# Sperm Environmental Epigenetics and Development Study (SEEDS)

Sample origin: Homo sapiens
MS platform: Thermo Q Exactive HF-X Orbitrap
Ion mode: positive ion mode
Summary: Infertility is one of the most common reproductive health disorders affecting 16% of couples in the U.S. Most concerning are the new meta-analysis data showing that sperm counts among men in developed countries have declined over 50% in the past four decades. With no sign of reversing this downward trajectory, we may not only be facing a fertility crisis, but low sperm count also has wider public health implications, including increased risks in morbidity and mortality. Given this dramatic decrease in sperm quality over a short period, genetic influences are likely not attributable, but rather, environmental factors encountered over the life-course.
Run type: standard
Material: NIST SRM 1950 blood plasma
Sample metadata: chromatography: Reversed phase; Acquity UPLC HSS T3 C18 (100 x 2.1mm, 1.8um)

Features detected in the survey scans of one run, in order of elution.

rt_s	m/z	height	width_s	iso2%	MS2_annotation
595	151.0053	2.1e7	11	-
595	134.1176	1.5e7	34	-
604	116.9860	5.7e7	39	-
604	134.9965	1.0e7	83	-
612	149.0122	9.4e7	14	-
612	168.9804	1.2e7	34	-
613	151.0053	2.2e7	6	-
618	259.0940	1.9e7	5	-
619	245.1148	3.2e7	6	-
619	151.0054	2.1e7	8	-
619	205.1223	1.5e7	6	-	C13H17O2+
621	118.1227	2.9e7	23	-
621	163.9767	2.8e7	148	-
621	118.9791	2.3e7	26	-
621	120.9794	1.4e7	32	-
624	116.9860	5.4e7	9	-
629	149.0122	9.7e7	20	-
629	139.0730	7.0e7	19	-
629	116.9860	5.7e7	23	-
629	196.0030	2.6e7	177	-
635	236.0716	1.0e7	6	-
653	139.0730	7.1e7	22	-
653	134.1176	1.6e7	37	-
655	149.0122	9.9e7	11	-
655	116.9860	5.5e7	8	-
655	151.0053	2.1e7	34	-
655	120.9794	1.5e7	23	-
655	182.0236	1.2e7	158	-
655	241.1409	1.0e7	8	-
666	151.0053	2.2e7	20	-
666	118.9791	2.2e7	8	-
667	173.0289	1.8e7	46	-
667	261.1096	1.0e7	6	-
670	118.1227	3.1e7	31	-
670	134.1176	1.6e7	19	-
670	99.0805	1.5e7	191	-
670	132.9583	1.4e7	40	-
672	116.9860	5.9e7	28	-
678	139.0730	7.6e7	31	-
680	149.0123	1.0e8	26	-
681	245.0785	1.7e7	5	-
681	239.1618	1.4e7	8	-
686	273.1097	1.0e7	5	-
687	116.9860	5.8e7	11	-
687	120.9795	1.8e7	31	-
695	116.9860	5.7e7	5	-
696	180.1360	2.8e7	6	-
696	132.9584	1.2e7	21	-
701	149.0123	1.0e8	41	-
701	151.0053	2.1e7	21	-
703	266.1725	1.5e7	5	-
706	223.0964	1.2e7	6	-	C12H15O4+
707	139.0731	8.0e7	34	-
707	168.9804	1.5e7	88	-
712	116.9860	5.8e7	15	-
712	196.0030	2.3e7	12	-
712	173.0289	1.5e7	12	-
712	163.9876	1.1e7	207	-
712	181.0384	1.0e7	189	-
713	228.1959	1.1e8	6	-	C13H26NO2+
713	282.2039	9.6e7	6	-
713	250.1777	6.4e7	6	-
715	166.9849	3.9e7	135	-
715	120.9795	1.9e7	32	-
715	134.1176	1.7e7	40	-
715	182.0237	1.3e7	51	-
719	151.0053	2.0e7	17	-
722	139.0730	8.5e7	40	-
722	118.1228	3.2e7	11	-
722	134.1176	1.8e7	26	-
724	116.9860	6.0e7	9	1
724	118.9791	2.0e7	25	-
724	99.0805	1.5e7	12	-
724	132.9584	1.2e7	25	-
726	149.0123	1.1e8	23	-
726	168.9804	1.7e7	26	-
726	163.9876	1.2e7	11	-
727	116.9860	5.7e7	6	1
727	274.2740	2.7e7	5	-
727	163.9767	2.3e7	26	-
727	182.0237	1.3e7	12	-
732	118.1227	3.2e7	28	-
732	163.9876	1.2e7	20	-
743	348.9899	2.9e7	8	96
743	98.9842	1.5e7	8	-
743	327.0080	1.1e7	8	-
743	329.0050	1.1e7	8	32
744	149.0123	1.1e8	8	-
744	132.9584	1.2e7	9	-
747	288.2896	6.6e7	6	-
747	398.2414	4.5e7	6	-
752	118.1227	3.1e7	8	-
755	116.9860	5.6e7	6	-
755	132.9583	1.1e7	6	-
757	139.0731	7.5e7	5	-
760	120.9795	2.3e7	34	-
760	353.2297	1.7e7	6	-
760	181.0384	1.1e7	198	-
761	288.2896	9.8e7	8	-
761	116.9860	6.0e7	29	-
